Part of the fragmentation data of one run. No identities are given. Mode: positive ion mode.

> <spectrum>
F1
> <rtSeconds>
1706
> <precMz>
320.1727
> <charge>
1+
#MZ | INTENSITY
100.050 | 100
101.049 | 22
109.905 | 3
122.102 | 9
127.062 | 13
130.019 | 22
130.072 | 6
135.928 | 3
140.909 | 17
150.108 | 3
163.986 | 3
167.080 | 12
178.116 | 9
184.915 | 15
199.933 | 3
202.908 | 39
202.943 | 15
215.206 | 3
222.165 | 4
274.144 | 4
275.245 | 3
312.326 | 3
//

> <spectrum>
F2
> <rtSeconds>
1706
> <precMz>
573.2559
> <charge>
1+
#MZ | INTENSITY
113.059 | 5
140.059 | 2
178.065 | 1
187.080 | 2
197.106 | 2
236.100 | 4
253.111 | 2
258.130 | 3
271.125 | 3
325.130 | 5
339.174 | 2
343.137 | 32
413.164 | 2
429.203 | 1
475.225 | 2
485.189 | 2
501.229 | 19
502.224 | 3
503.245 | 5
516.204 | 1
529.210 | 3
573.255 | 100
//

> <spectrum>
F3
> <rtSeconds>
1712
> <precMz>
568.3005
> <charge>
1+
#MZ | INTENSITY
100.048 | 100
101.050 | 14
161.079 | 11
259.112 | 4
323.094 | 4
//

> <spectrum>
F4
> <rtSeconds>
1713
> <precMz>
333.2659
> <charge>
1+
#MZ | INTENSITY
105.070 | 100
106.070 | 20
107.083 | 93
109.106 | 25
115.056 | 22
117.073 | 24
118.073 | 29
121.105 | 14
123.075 | 15
125.055 | 21
130.917 | 20
131.093 | 46
131.149 | 17
132.085 | 28
133.098 | 20
138.964 | 49
145.097 | 40
146.103 | 70
171.092 | 36
193.002 | 14
198.886 | 70
219.071 | 20
//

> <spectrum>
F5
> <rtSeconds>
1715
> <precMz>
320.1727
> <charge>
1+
#MZ | INTENSITY
100.048 | 100
100.094 | 9
100.126 | 11
101.011 | 4
106.070 | 29
113.069 | 8
134.094 | 27
136.968 | 12
142.952 | 8
145.909 | 5
148.041 | 37
148.186 | 6
151.025 | 5
179.071 | 16
188.912 | 6
199.008 | 12
202.811 | 5
202.909 | 20
207.878 | 5
244.885 | 6
247.840 | 4
258.832 | 14
//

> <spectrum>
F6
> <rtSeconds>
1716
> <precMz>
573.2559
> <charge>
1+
#MZ | INTENSITY
164.919 | 2
179.058 | 3
253.108 | 6
271.105 | 9
296.117 | 7
301.131 | 2
343.141 | 49
344.136 | 2
397.147 | 3
404.786 | 4
434.145 | 2
446.189 | 2
457.197 | 6
485.205 | 3
501.226 | 13
503.236 | 4
573.254 | 100
//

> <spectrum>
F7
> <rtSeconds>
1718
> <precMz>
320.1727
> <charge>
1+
#MZ | INTENSITY
100.049 | 100
100.949 | 4
103.101 | 3
106.079 | 12
117.008 | 9
121.098 | 5
121.849 | 27
122.091 | 4
122.116 | 6
133.101 | 24
139.076 | 17
156.892 | 12
166.910 | 4
169.056 | 4
180.988 | 3
181.048 | 3
184.898 | 35
202.913 | 16
246.965 | 6
257.229 | 3
262.086 | 5
//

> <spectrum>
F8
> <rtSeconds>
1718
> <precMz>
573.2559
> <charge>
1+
#MZ | INTENSITY
133.084 | 3
144.102 | 5
196.091 | 3
217.105 | 4
255.150 | 2
271.114 | 5
272.118 | 2
278.146 | 2
316.147 | 3
325.125 | 5
343.139 | 28
344.136 | 3
377.334 | 11
378.917 | 3
398.171 | 2
403.179 | 3
432.131 | 2
458.670 | 2
485.125 | 3
501.229 | 16
502.239 | 6
573.255 | 100
//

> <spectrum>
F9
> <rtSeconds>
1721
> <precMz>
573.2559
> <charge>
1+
#MZ | INTENSITY
110.072 | 3
115.074 | 4
123.041 | 7
136.077 | 4
209.074 | 3
213.138 | 2
271.110 | 6
303.157 | 2
313.142 | 4
343.014 | 2
343.140 | 43
343.320 | 2
343.420 | 3
344.145 | 4
414.197 | 4
429.218 | 2
486.202 | 4
501.236 | 21
502.238 | 4
529.230 | 4
564.525 | 2
573.256 | 100
//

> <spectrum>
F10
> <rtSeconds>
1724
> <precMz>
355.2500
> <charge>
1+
#MZ | INTENSITY
105.069 | 100
106.073 | 24
111.046 | 44
111.084 | 34
115.050 | 27
117.068 | 49
119.087 | 39
121.103 | 73
123.079 | 64
128.059 | 57
129.074 | 42
131.084 | 89
133.109 | 23
135.121 | 26
150.914 | 22
155.067 | 21
165.880 | 24
184.893 | 60
209.121 | 66
213.129 | 30
244.089 | 31
252.898 | 28
//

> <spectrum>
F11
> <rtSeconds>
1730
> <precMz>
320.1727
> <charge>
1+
#MZ | INTENSITY
100.051 | 100
100.097 | 8
116.960 | 6
117.066 | 22
141.049 | 8
144.908 | 11
168.080 | 13
170.908 | 15
178.073 | 13
198.945 | 4
202.904 | 4
220.913 | 26
252.218 | 3
256.830 | 4
258.756 | 5
268.958 | 4
276.015 | 4
306.815 | 16
//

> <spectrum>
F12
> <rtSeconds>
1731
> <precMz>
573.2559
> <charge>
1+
#MZ | INTENSITY
141.065 | 3
153.054 | 2
167.082 | 10
206.102 | 5
239.093 | 2
239.140 | 2
271.121 | 3
272.121 | 4
277.158 | 1
289.161 | 1
329.068 | 2
343.140 | 33
344.138 | 5
373.218 | 2
408.816 | 1
473.202 | 2
485.203 | 6
488.165 | 2
501.235 | 16
502.234 | 10
502.381 | 1
573.257 | 100
//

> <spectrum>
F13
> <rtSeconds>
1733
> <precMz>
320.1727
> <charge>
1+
#MZ | INTENSITY
100.051 | 100
100.140 | 10
101.064 | 5
108.083 | 23
110.031 | 22
110.976 | 12
111.848 | 5
120.834 | 4
120.958 | 7
124.087 | 7
124.135 | 4
125.058 | 8
158.920 | 8
184.115 | 7
192.076 | 4
244.877 | 8
//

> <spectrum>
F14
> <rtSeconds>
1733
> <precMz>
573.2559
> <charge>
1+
#MZ | INTENSITY
129.095 | 3
140.073 | 1
152.047 | 3
175.127 | 2
253.105 | 2
253.260 | 2
271.116 | 6
289.135 | 2
301.105 | 2
325.130 | 4
326.145 | 2
343.138 | 44
343.250 | 1
344.138 | 4
378.253 | 2
485.196 | 6
501.235 | 6
502.245 | 3
573.255 | 100
//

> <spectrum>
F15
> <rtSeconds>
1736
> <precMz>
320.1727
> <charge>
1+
#MZ | INTENSITY
100.050 | 61
100.965 | 8
101.063 | 32
104.889 | 12
112.974 | 10
117.014 | 8
125.063 | 25
128.037 | 100
128.168 | 9
129.064 | 23
130.079 | 10
131.986 | 7
139.042 | 49
140.953 | 26
145.097 | 54
156.891 | 14
164.868 | 24
166.936 | 53
190.067 | 10
202.913 | 44
235.052 | 9
258.767 | 8
//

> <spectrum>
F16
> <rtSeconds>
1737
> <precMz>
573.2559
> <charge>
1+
#MZ | INTENSITY
123.075 | 4
127.069 | 5
132.075 | 3
133.029 | 6
198.100 | 2
263.108 | 3
271.109 | 5
325.127 | 4
343.136 | 65
344.141 | 10
345.751 | 2
385.805 | 4
431.216 | 3
457.211 | 2
472.800 | 2
501.229 | 26
502.221 | 4
573.257 | 100
//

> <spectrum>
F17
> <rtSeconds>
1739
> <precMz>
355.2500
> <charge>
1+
#MZ | INTENSITY
105.073 | 54
107.087 | 100
109.066 | 40
109.101 | 18
111.084 | 17
117.071 | 45
120.082 | 59
123.080 | 34
128.064 | 35
129.070 | 27
130.067 | 34
131.085 | 38
132.084 | 35
141.070 | 63
143.081 | 60
145.099 | 53
154.076 | 22
155.086 | 27
157.103 | 34
159.118 | 14
166.075 | 35
284.913 | 15
//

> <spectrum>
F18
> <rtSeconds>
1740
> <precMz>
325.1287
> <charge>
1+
#MZ | INTENSITY
105.069 | 66
107.092 | 16
108.991 | 21
119.085 | 6
129.057 | 17
134.949 | 8
135.043 | 37
142.897 | 5
160.118 | 19
160.167 | 7
171.107 | 5
174.868 | 35
178.947 | 14
184.896 | 27
202.904 | 100
202.947 | 19
203.079 | 5
210.876 | 4
214.867 | 19
214.946 | 7
237.084 | 5
312.964 | 6
//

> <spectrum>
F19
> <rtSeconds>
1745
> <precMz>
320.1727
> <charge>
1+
#MZ | INTENSITY
100.048 | 100
100.111 | 7
100.854 | 5
108.964 | 30
110.062 | 16
120.073 | 25
123.079 | 28
124.957 | 11
125.167 | 5
127.055 | 10
130.079 | 26
133.067 | 42
143.081 | 6
144.059 | 43
144.101 | 6
193.092 | 19
202.908 | 5
206.084 | 5
206.935 | 13
211.785 | 5
257.137 | 5
270.835 | 5
//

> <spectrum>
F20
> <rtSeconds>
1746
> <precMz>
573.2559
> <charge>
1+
#MZ | INTENSITY
217.102 | 2
223.166 | 3
253.106 | 7
271.115 | 8
325.120 | 6
329.114 | 4
342.847 | 1
343.136 | 30
343.286 | 2
344.145 | 2
345.140 | 7
349.188 | 4
405.762 | 2
429.076 | 2
429.224 | 2
485.184 | 4
486.196 | 3
501.235 | 15
502.230 | 3
505.289 | 2
567.185 | 1
573.255 | 100
//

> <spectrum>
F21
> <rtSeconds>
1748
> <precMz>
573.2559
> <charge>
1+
#MZ | INTENSITY
173.977 | 3
221.122 | 1
252.865 | 17
252.953 | 2
253.099 | 3
253.151 | 2
254.114 | 6
271.120 | 5
273.114 | 4
297.059 | 1
302.940 | 2
319.114 | 2
343.141 | 35
344.142 | 6
427.142 | 4
457.437 | 3
501.241 | 16
502.239 | 6
503.241 | 3
531.292 | 2
568.008 | 1
573.259 | 100
//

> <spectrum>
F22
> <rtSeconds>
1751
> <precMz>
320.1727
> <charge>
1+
#MZ | INTENSITY
100.047 | 100
100.105 | 6
118.058 | 5
125.940 | 9
140.961 | 10
168.907 | 4
175.089 | 27
184.895 | 10
184.945 | 11
186.912 | 3
199.069 | 12
202.910 | 10
217.057 | 17
220.923 | 4
228.161 | 3
230.997 | 3
235.895 | 4
242.749 | 5
//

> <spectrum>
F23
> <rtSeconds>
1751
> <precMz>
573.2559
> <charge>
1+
#MZ | INTENSITY
129.100 | 13
136.083 | 5
138.071 | 3
175.103 | 3
231.119 | 3
235.143 | 4
241.095 | 6
252.966 | 5
277.277 | 2
307.027 | 4
309.083 | 3
310.102 | 2
325.133 | 9
343.137 | 66
344.015 | 4
344.118 | 3
350.017 | 4
455.826 | 2
457.203 | 3
501.240 | 21
517.024 | 3
573.255 | 100
//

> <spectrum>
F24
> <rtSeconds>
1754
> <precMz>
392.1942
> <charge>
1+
#MZ | INTENSITY
100.051 | 100
100.102 | 7
125.067 | 13
125.126 | 4
146.989 | 16
180.102 | 13
182.098 | 4
192.895 | 32
195.785 | 7
203.107 | 21
210.892 | 8
210.937 | 5
215.872 | 7
224.879 | 17
225.144 | 6
237.134 | 5
256.743 | 31
280.004 | 4
297.147 | 7
361.934 | 5
367.126 | 5
378.421 | 4
//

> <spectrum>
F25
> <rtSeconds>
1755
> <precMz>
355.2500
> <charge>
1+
#MZ | INTENSITY
103.989 | 22
104.903 | 17
105.071 | 71
107.087 | 100
117.067 | 30
119.088 | 44
120.093 | 34
122.108 | 74
123.079 | 17
123.118 | 35
126.948 | 37
129.073 | 50
131.081 | 35
131.104 | 21
133.114 | 11
138.961 | 36
143.080 | 15
147.112 | 18
155.078 | 31
169.096 | 30
181.037 | 13
210.912 | 22
//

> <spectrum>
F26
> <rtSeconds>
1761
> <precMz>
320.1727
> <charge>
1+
#MZ | INTENSITY
100.047 | 100
100.108 | 3
101.056 | 24
117.063 | 26
120.951 | 7
140.924 | 14
149.061 | 11
151.095 | 6
202.911 | 31
202.968 | 6
220.916 | 12
235.075 | 8
306.158 | 10
//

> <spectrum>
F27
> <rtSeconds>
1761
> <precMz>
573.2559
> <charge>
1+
#MZ | INTENSITY
140.064 | 1
166.057 | 2
177.115 | 5
200.037 | 2
217.050 | 3
248.126 | 2
250.062 | 3
253.125 | 3
261.076 | 7
271.121 | 6
275.111 | 3
343.136 | 18
344.140 | 7
367.213 | 2
475.204 | 2
485.228 | 2
486.206 | 4
501.229 | 22
503.233 | 7
516.176 | 2
533.329 | 2
573.259 | 100
//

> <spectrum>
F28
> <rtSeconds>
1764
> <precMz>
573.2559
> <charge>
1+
#MZ | INTENSITY
123.046 | 5
140.068 | 8
216.062 | 4
221.117 | 3
255.105 | 3
271.116 | 12
324.143 | 4
324.209 | 1
325.119 | 2
343.136 | 32
344.131 | 5
344.245 | 2
344.810 | 2
458.206 | 2
485.183 | 3
501.240 | 15
501.779 | 2
502.239 | 5
504.469 | 2
557.253 | 2
568.324 | 2
573.256 | 100
//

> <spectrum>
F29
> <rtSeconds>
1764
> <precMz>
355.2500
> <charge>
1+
#MZ | INTENSITY
105.071 | 100
106.071 | 13
107.088 | 11
109.063 | 16
110.105 | 10
116.060 | 13
117.074 | 31
119.086 | 38
119.115 | 9
127.007 | 15
129.068 | 33
131.086 | 10
134.104 | 10
141.070 | 21
142.078 | 17
145.104 | 10
147.116 | 24
151.082 | 12
187.148 | 17
214.854 | 10
280.846 | 11
310.904 | 10
//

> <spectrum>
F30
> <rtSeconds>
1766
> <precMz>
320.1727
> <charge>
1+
#MZ | INTENSITY
100.047 | 100
100.092 | 14
115.927 | 7
117.070 | 8
120.999 | 17
134.870 | 6
141.108 | 7
142.941 | 18
142.982 | 8
147.143 | 12
148.993 | 21
154.973 | 11
185.868 | 19
185.904 | 11
203.039 | 7
212.202 | 6
220.934 | 13
229.104 | 20
240.843 | 7
306.377 | 6
310.852 | 6
//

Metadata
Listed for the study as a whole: mouse, rat, dog, Homo sapiens
Instrument: 6530 QTOF
Time: 4 hours
Material: liver microsomes
Project: sildenafil 5 species in vitro 4 hours data.
Keywords: sildeanfil, meatoblism, 5 speicis
Repository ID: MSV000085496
